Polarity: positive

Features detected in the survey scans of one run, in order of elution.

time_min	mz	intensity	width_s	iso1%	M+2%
2.77	112.010	9.1e0	4	-	-
2.77	141.956	4.1e1	23	-	-
2.79	274.179	9.1e0	4	-	-
2.82	130.964	5.1e1	46	-	-
2.84	110.015	9.1e0	5	-	-
2.85	186.953	2.0e1	5	-	-
2.86	100.505	9.1e0	5	-	-
2.86	132.103	9.1e0	4	-	-
2.89	112.953	9.1e0	3	-	-
2.92	231.167	2.4e1	3	-	-
2.92	179.124	1.2e1	5	-	-
2.93	135.097	3.5e1	3	-	-
2.95	157.079	1.3e1	6	-	-
2.96	157.997	1.7e1	9	-	-
2.98	114.964	1.3e1	4	-	-
2.98	115.961	1.1e1	6	-	-
2.98	130.009	1.0e1	3	-	-
3.00	159.962	9.8e0	9	-	-
3.01	113.961	5.5e1	66	-	-
3.02	111.015	1.6e1	5	-	-
3.04	298.091	5.2e1	4	-	-
3.06	141.958	3.2e1	6	-	-
3.06	114.970	9.1e0	4	-	-
3.09	156.959	1.3e1	5	-	-
3.10	110.019	9.1e0	4	-	-
3.10	218.106	9.0e0	4	-	-
3.11	274.175	9.1e0	2	-	-
3.13	379.120	1.6e1	4	-	-
3.16	130.965	4.5e1	4	-	-
3.19	128.951	4.1e1	5	-	-
3.20	130.057	1.2e1	4	-	-
3.21	593.173	3.6e1	3	-	-
3.21	117.927	8.1e0	5	-	-
3.22	113.058	1.5e1	2	-	-
3.25	177.045	1.2e1	5	-	-
3.26	113.963	5.6e1	17	-	-
3.28	128.949	4.6e1	47	-	-
3.29	128.950	4.8e1	19	-	-
3.29	494.146	1.5e1	4	-	-
3.30	157.997	1.5e1	5	-	-
